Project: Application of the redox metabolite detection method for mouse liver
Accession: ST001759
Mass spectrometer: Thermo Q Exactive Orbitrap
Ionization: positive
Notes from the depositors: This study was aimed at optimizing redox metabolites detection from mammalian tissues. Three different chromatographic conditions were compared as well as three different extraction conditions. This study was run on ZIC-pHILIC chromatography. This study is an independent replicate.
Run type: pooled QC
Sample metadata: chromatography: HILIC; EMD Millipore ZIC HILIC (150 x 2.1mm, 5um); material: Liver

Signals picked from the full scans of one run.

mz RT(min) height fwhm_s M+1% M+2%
376.060 0.92 2.3e4 21 - -
142.086 0.94 2.7e4 24 - -
172.141 0.97 2.5e4 23 - -
74.060 0.99 3.4e4 74 - -
189.148 0.99 2.5e4 23 - -
81.045 0.99 2.3e4 17 - -
74.094 1.02 1.3e5 8 - -
116.016 1.02 3.0e4 30 - -
78.956 1.02 2.8e4 15 - -
462.296 1.02 2.6e4 14 - -
118.065 1.02 2.2e4 8 - -
853.801 1.05 3.5e4 72 - -
839.786 1.07 3.4e4 65 - -
154.086 1.07 3.0e4 35 - -
483.408 1.07 2.7e4 24 - -
411.179 1.07 2.7e4 21 - -
163.079 1.07 2.3e4 15 - -
220.199 1.07 2.3e4 12 - -
378.260 1.07 2.1e4 11 - -
226.159 1.10 4.1e4 93 - -
685.202 1.10 3.2e4 17 - -
927.816 1.10 2.3e4 24 - -
461.272 1.10 2.3e4 17 - -
205.137 1.10 2.3e4 12 - -
178.131 1.10 1.9e4 6 - -
614.482 1.12 4.2e4 44 - -
146.165 1.12 3.7e4 21 - -
665.465 1.12 3.4e4 45 - -
417.376 1.12 2.8e4 45 - -
356.221 1.12 2.5e4 26 - -
908.856 1.12 2.5e4 18 - -
445.119 1.12 2.4e4 17 - -
123.080 1.12 2.3e4 12 - -
256.175 1.12 2.3e4 20 - -
217.107 1.15 3.0e4 41 - -
284.206 1.15 2.7e4 21 - -
224.083 1.15 2.4e4 18 - -
188.129 1.17 3.3e4 81 - -
229.086 1.17 3.0e4 24 - -
360.310 1.17 2.8e4 27 - -
197.154 1.17 2.7e4 9 - -
278.268 1.17 2.6e4 35 - -
127.112 1.17 2.4e4 44 - -
141.091 1.20 4.2e4 97 - -
75.103 1.20 4.0e4 32 - -
369.351 1.20 2.7e4 44 - -
741.678 1.20 2.5e4 18 - -
126.091 1.20 2.3e4 15 - -
180.159 1.22 3.6e4 36 - -
122.060 1.22 3.1e4 32 - -
158.118 1.22 2.9e4 45 - -
300.201 1.22 2.4e4 15 - -
277.237 1.22 2.3e4 30 - -
574.494 1.25 4.2e4 63 - -
205.137 1.25 3.2e4 27 - -
131.085 1.25 2.8e4 11 - -
364.136 1.27 4.0e4 87 - -
244.190 1.27 3.5e4 77 - -
252.159 1.27 3.1e4 15 - -
362.209 1.27 2.7e4 27 - -
96.044 1.27 2.6e4 12 - -
404.236 1.27 2.6e4 14 - -
638.570 1.27 2.3e4 9 - -
522.281 1.27 2.2e4 23 - -
139.018 1.30 3.9e4 100 - -
285.200 1.30 3.7e4 92 - -
143.107 1.30 3.3e4 39 - -
76.103 1.30 3.1e4 29 - -
338.341 1.30 2.3e4 9 - -
79.021 1.32 2.8e4 50 - -
294.263 1.32 2.4e4 26 - -
464.144 1.32 2.2e4 9 - -
135.080 1.32 2.1e4 11 - -
211.169 1.35 3.3e4 27 - -
287.221 1.35 3.1e4 38 - -
164.067 1.35 3.0e4 33 - -
220.199 1.35 2.5e4 14 - -
358.979 1.37 3.0e4 45 - -
87.044 1.37 2.4e4 15 - -
450.368 1.37 2.3e4 14 - -
241.154 1.40 3.7e4 69 - -
758.219 1.40 3.2e4 27 - -
517.388 1.40 3.1e4 44 - -
155.118 1.40 3.0e4 41 - -
142.086 1.40 2.7e4 18 - -
278.247 1.40 2.7e4 21 - -
136.076 1.40 2.5e4 26 - -
189.148 1.40 2.4e4 14 - -
275.258 1.40 2.3e4 35 - -
89.107 1.40 2.0e4 14 - -
184.920 1.40 1.9e4 11 - -
74.099 1.42 8.3e4 35 - -
835.756 1.42 4.4e4 80 - -
422.337 1.42 4.1e4 39 - -
74.114 1.42 3.8e4 12 - -
226.097 1.42 3.0e4 45 - -
860.767 1.42 2.9e4 15 - -
736.542 1.42 2.5e4 21 - -
74.103 1.42 2.5e4 11 - -
439.381 1.42 2.5e4 12 - -
392.373 1.42 2.4e4 21 - -
128.071 1.45 3.2e4 21 - -
288.253 1.45 2.9e4 20 - -
891.817 1.45 2.8e4 18 - -
304.205 1.45 2.6e4 9 - -
185.154 1.45 2.2e4 11 - -
741.678 1.45 2.1e4 14 - -
352.305 1.45 1.9e4 9 - -
767.693 1.47 2.7e4 11 - -
247.226 1.47 2.0e4 17 - -
196.126 1.50 2.6e4 24 - -
217.107 1.50 2.0e4 9 - -
355.284 1.52 3.7e4 80 - -
280.104 1.52 3.3e4 47 - -
478.388 1.52 2.7e4 18 - -
376.060 1.52 2.5e4 24 - -
220.177 1.52 2.3e4 20 - -
319.284 1.55 2.8e4 38 - -
183.101 1.55 2.7e4 36 - -
74.100 1.57 3.2e4 21 - -
198.112 1.57 3.2e4 41 - -
317.149 1.57 2.9e4 30 - -
223.063 1.60 2.9e4 17 - -
358.980 1.62 2.9e4 9 - -
332.999 1.62 2.7e4 11 - -
759.220 1.62 2.1e4 14 - -
444.308 1.65 4.1e4 65 - -
121.040 1.65 3.3e4 94 - -
164.067 1.65 2.9e4 12 - -
153.127 1.65 2.4e4 11 - -
96.044 1.65 2.0e4 12 - -
626.534 1.65 2.0e4 12 - -
238.199 1.67 4.4e4 38 - -
172.141 1.67 3.2e4 15 - -
847.755 1.67 2.6e4 9 - -
738.659 1.72 4.1e4 41 - -
240.142 1.72 4.1e4 69 - -
118.068 1.72 3.8e4 56 - -
932.620 1.75 7.9e4 9 - -
902.573 1.77 1.3e5 7 - -
686.570 1.77 1.2e5 9 - -
625.517 1.77 1.1e5 10 - -
662.571 1.77 9.7e4 9 - -
588.446 1.77 7.4e4 9 - -
811.530 1.77 6.0e4 6 - -
193.170 1.77 3.8e4 29 - -
608.524 1.80 1.2e5 7 - -
84.946 1.80 1.2e5 12 - -
576.464 1.80 1.1e5 7 - -
603.533 1.80 1.1e5 6 - -
684.553 1.80 9.8e4 6 - -
601.519 1.80 9.0e4 12 - -
844.523 1.80 8.9e4 36 - -
752.518 1.80 8.2e4 19 - -
776.231 1.80 8.1e4 10 - -
371.100 1.82 1.3e5 13 - -
724.526 1.82 1.1e5 12 - -
858.596 1.82 1.1e5 13 65 -
84.945 1.82 9.9e4 13 - -
852.553 1.82 9.1e4 6 - -
445.119 1.82 8.2e4 7 - -
313.273 1.82 6.7e4 9 - -
357.282 1.82 4.6e4 30 - -
860.612 1.85 1.3e5 10 - -
554.175 1.85 1.3e5 7 - -
92.509 1.85 1.2e5 12 - -
714.505 1.85 1.2e5 13 - -
788.517 1.85 1.2e5 10 - -
92.507 1.85 1.0e5 12 - -
746.604 1.85 9.9e4 18 - -
538.519 1.85 8.7e4 16 - -
90.176 1.85 8.5e4 21 - -
720.587 1.85 7.0e4 9 - -
92.285 1.85 6.5e4 6 - -
720.552 1.85 6.4e4 15 - -
201.641 1.85 5.7e4 10 - -
306.300 1.85 4.2e4 21 - -
92.733 1.87 1.2e5 12 - -
87.174 1.87 1.2e5 19 - -
86.726 1.87 1.2e5 10 - -
706.537 1.87 1.2e5 18 - -
90.178 1.87 1.1e5 13 - -
87.509 1.87 1.1e5 18 - -
89.954 1.87 1.1e5 9 - -
862.627 1.87 1.1e5 13 - -
81.394 1.87 1.0e5 15 - -
758.219 1.87 9.9e4 16 - -
297.082 1.87 9.6e4 13 - -
189.641 1.87 8.8e4 21 - -
92.731 1.87 8.3e4 27 - -
223.063 1.87 8.2e4 18 - -
400.253 1.87 7.9e4 27 - -
747.606 1.87 7.8e4 15 - -
81.393 1.87 7.0e4 22 - -
577.413 1.87 7.0e4 12 - -
89.952 1.87 6.9e4 16 - -
819.570 1.87 6.9e4 7 - -
89.394 1.87 6.8e4 9 - -
92.620 1.87 6.4e4 9 - -
84.732 1.87 6.3e4 16 - -
89.393 1.87 6.2e4 10 - -
185.165 1.87 5.2e4 27 - -
811.665 1.90 1.2e5 12 - -
403.305 1.90 9.3e4 61 - -
708.486 1.90 8.6e4 13 - -
92.844 1.90 7.3e4 16 - -
81.504 1.90 7.0e4 10 - -
81.506 1.90 5.9e4 10 - -
92.843 1.90 5.8e4 13 - -
72.081 1.90 5.1e4 9 - -
81.618 1.90 5.1e4 15 - -
84.731 1.90 4.6e4 21 - -
81.617 1.90 4.3e4 10 - -
785.648 1.92 1.2e5 19 - -
369.351 1.92 1.2e5 15 - -
305.268 1.92 6.6e4 13 - -
380.337 1.95 7.6e4 48 - -
338.341 1.95 7.4e4 18 - -
334.337 1.95 6.3e4 10 - -
526.312 1.95 4.8e4 12 - -
731.605 1.97 9.7e4 28 - -
179.106 1.97 7.8e4 13 - -
452.394 1.97 5.3e4 13 - -
601.334 2.00 1.2e5 16 - -
689.557 2.00 6.5e4 12 - -
361.273 2.02 1.2e5 13 - -
621.302 2.02 8.5e4 10 - -
261.242 2.02 7.2e4 12 - -
638.570 2.02 7.1e4 9 - -
570.353 2.02 7.0e4 13 - -
701.557 2.05 9.2e4 15 - -
538.386 2.07 1.1e5 12 - -
478.292 2.07 1.0e5 10 - -
273.253 2.07 7.9e4 6 - -
517.330 2.07 7.0e4 7 - -
500.304 2.10 1.1e5 16 - -
482.293 2.10 8.1e4 9 - -
309.226 2.10 7.5e4 16 - -
294.227 2.10 4.0e4 7 - -
550.387 2.12 9.7e4 16 - -
797.527 2.12 7.8e4 31 - -
354.284 2.12 7.0e4 27 - -
562.326 2.12 6.4e4 6 - -
355.284 2.12 5.4e4 66 - -
339.311 2.15 9.3e4 72 - -
192.167 2.15 8.3e4 16 - -
570.456 2.15 7.7e4 21 - -
518.432 2.15 7.0e4 112 - -
229.199 2.15 5.8e4 21 - -
712.643 2.15 5.7e4 24 - -
254.075 2.15 5.6e4 10 - -
542.322 2.17 1.1e5 18 - -
336.310 2.17 1.1e5 15 - -
796.735 2.17 8.5e4 13 - -
380.241 2.17 8.3e4 13 - -
546.464 2.17 7.6e4 15 - -
239.997 2.17 7.1e4 9 - -
580.322 2.17 6.5e4 12 - -
117.139 2.17 6.3e4 53 - -
116.062 2.20 1.0e5 16 - -
240.195 2.20 9.2e4 12 - -
398.326 2.20 9.2e4 12 - -
102.091 2.20 8.0e4 27 - -
251.121 2.20 7.9e4 10 - -
514.282 2.20 7.8e4 12 - -
244.190 2.22 1.3e5 7 - -
129.070 2.22 8.9e4 13 - -
900.799 2.22 8.2e4 28 - -
165.010 2.25 1.3e5 18 - -
165.028 2.25 8.9e4 15 - -
462.266 2.25 5.6e4 10 - -
226.159 2.25 5.1e4 30 - -
151.031 2.27 9.8e4 19 - -
788.668 2.27 9.1e4 33 - -
191.043 2.27 8.5e4 13 - -
282.278 2.27 8.5e4 13 - -
249.115 2.27 8.3e4 9 - -
561.356 2.27 7.9e4 6 - -
155.154 2.27 4.1e4 197 - -
227.078 2.30 8.6e4 12 - -
168.039 2.30 6.8e4 13 - -
426.209 2.30 5.4e4 18 - -
226.069 2.32 1.2e5 9 - -
851.786 2.32 7.7e4 10 - -
267.116 2.32 6.1e4 7 - -
408.368 2.32 4.8e4 145 - -
388.253 2.35 9.0e4 7 - -
794.721 2.35 7.8e4 154 - -
341.397 2.35 6.2e4 24 - -
159.149 2.35 4.5e4 91 - -
251.084 2.37 1.1e5 10 - -
251.094 2.37 1.1e5 9 - -
214.180 2.37 6.0e4 94 - -
230.139 2.40 1.2e5 8 - -
172.133 2.40 1.1e5 45 - -
344.227 2.40 9.3e4 6 - -
218.066 2.40 8.9e4 8 - -
156.138 2.40 5.8e4 91 - -
432.237 2.40 5.5e4 83 - -
167.107 2.40 4.3e4 298 - -
316.248 2.40 4.2e4 7 - -
300.201 2.42 1.2e5 6 - -
424.363 2.42 7.0e4 60 - -
283.175 2.42 6.5e4 6 - -
237.096 2.42 6.2e4 14 - -
166.097 2.42 5.6e4 96 - -
378.357 2.42 5.1e4 14 - -
182.190 2.42 5.1e4 96 - -
139.112 2.42 4.7e4 219 - -
612.180 2.42 3.5e4 12 - -
432.122 2.45 1.2e5 6 - -
231.170 2.45 1.1e5 8 - -
256.175 2.45 1.0e5 6 - -
181.079 2.45 8.5e4 9 - -
101.096 2.45 4.4e4 186 - -
285.200 2.47 4.7e4 17 - -
357.282 2.47 4.1e4 11 - -
240.142 2.47 3.8e4 11 - -
205.041 2.50 9.7e4 15 - -
240.066 2.50 3.4e4 6 - -
188.129 2.50 3.1e4 23 - -
226.099 2.52 1.2e5 15 - -
90.091 2.52 3.9e4 54 - -
685.615 2.52 3.5e4 14 - -
250.051 2.55 5.4e4 48 - -
212.149 2.55 4.4e4 12 - -
172.097 2.55 3.8e4 11 - -
254.058 2.57 9.1e4 20 - -
326.377 2.57 6.2e4 65 - -
240.073 2.57 5.2e4 12 - -
211.070 2.57 4.8e4 12 - -
97.991 2.57 4.6e4 75 - -
149.060 2.57 4.5e4 38 - -
197.054 2.57 4.3e4 9 - -
295.120 2.57 3.9e4 12 - -
229.235 2.57 3.8e4 18 - -
240.114 2.57 3.6e4 8 - -
228.096 2.57 2.6e4 9 - -
240.180 2.60 8.9e4 20 - -
274.201 2.60 7.3e4 20 - -
177.046 2.60 7.3e4 20 - -
520.436 2.60 5.0e4 180 - -
254.075 2.60 4.4e4 15 - -
766.689 2.60 4.2e4 38 - -
157.134 2.60 4.0e4 163 - -
177.112 2.60 3.1e4 9 - -
163.086 2.62 5.2e4 9 - -
388.393 2.62 5.0e4 151 - -
219.095 2.62 4.3e4 12 - -
72.081 2.62 3.8e4 45 - -
99.055 2.62 3.7e4 17 - -
237.169 2.62 3.4e4 36 - -
333.300 2.62 3.0e4 17 - -
235.169 2.65 7.2e4 216 - -
74.060 2.65 3.8e4 21 - -
612.181 2.65 2.8e4 9 - -
198.052 2.67 6.1e4 9 - -
252.123 2.67 3.3e4 26 - -
880.826 2.70 5.4e4 60 - -
244.091 2.70 4.5e4 20 - -
84.509 2.70 3.9e4 23 - -
254.115 2.70 3.8e4 6 - -
797.740 2.70 3.0e4 8 - -
629.553 2.70 2.4e4 21 - -
364.136 2.72 4.5e4 66 - -
556.441 2.72 3.7e4 18 - -
143.107 2.72 3.2e4 23 - -
211.180 2.75 1.2e5 87 - -
431.384 2.75 1.0e5 194 - -
256.073 2.75 5.5e4 27 - -
255.065 2.75 5.5e4 14 - -
444.308 2.75 3.7e4 42 - -
193.041 2.75 3.4e4 15 - -
115.123 2.75 3.1e4 14 - -
849.772 2.77 6.6e4 75 - -
138.091 2.77 3.3e4 59 - -
402.131 2.80 6.4e4 23 - -
269.095 2.80 4.2e4 17 - -
758.220 2.80 3.0e4 18 - -
174.112 2.82 3.1e4 11 - -
127.050 2.85 4.1e4 9 - -
170.045 2.87 1.0e5 12 - -
130.086 2.87 9.7e4 18 - -
188.055 2.87 6.1e4 15 - -
294.140 2.87 6.1e4 11 - -
150.112 2.87 4.5e4 50 - -
291.253 2.87 4.3e4 269 - -
196.154 2.87 4.2e4 12 - -
251.123 2.87 4.1e4 14 - -
177.091 2.87 3.4e4 45 - -
177.055 2.87 3.2e4 20 - -
185.092 2.87 2.8e4 6 - -
877.803 2.90 1.2e5 147 - -
270.315 2.90 5.2e4 93 - -
933.863 2.90 4.2e4 63 - -
797.741 2.90 4.1e4 17 - -
449.293 2.90 4.1e4 74 - -
782.721 2.90 3.8e4 32 - -
268.175 2.90 3.0e4 14 - -
205.137 2.90 2.8e4 9 - -
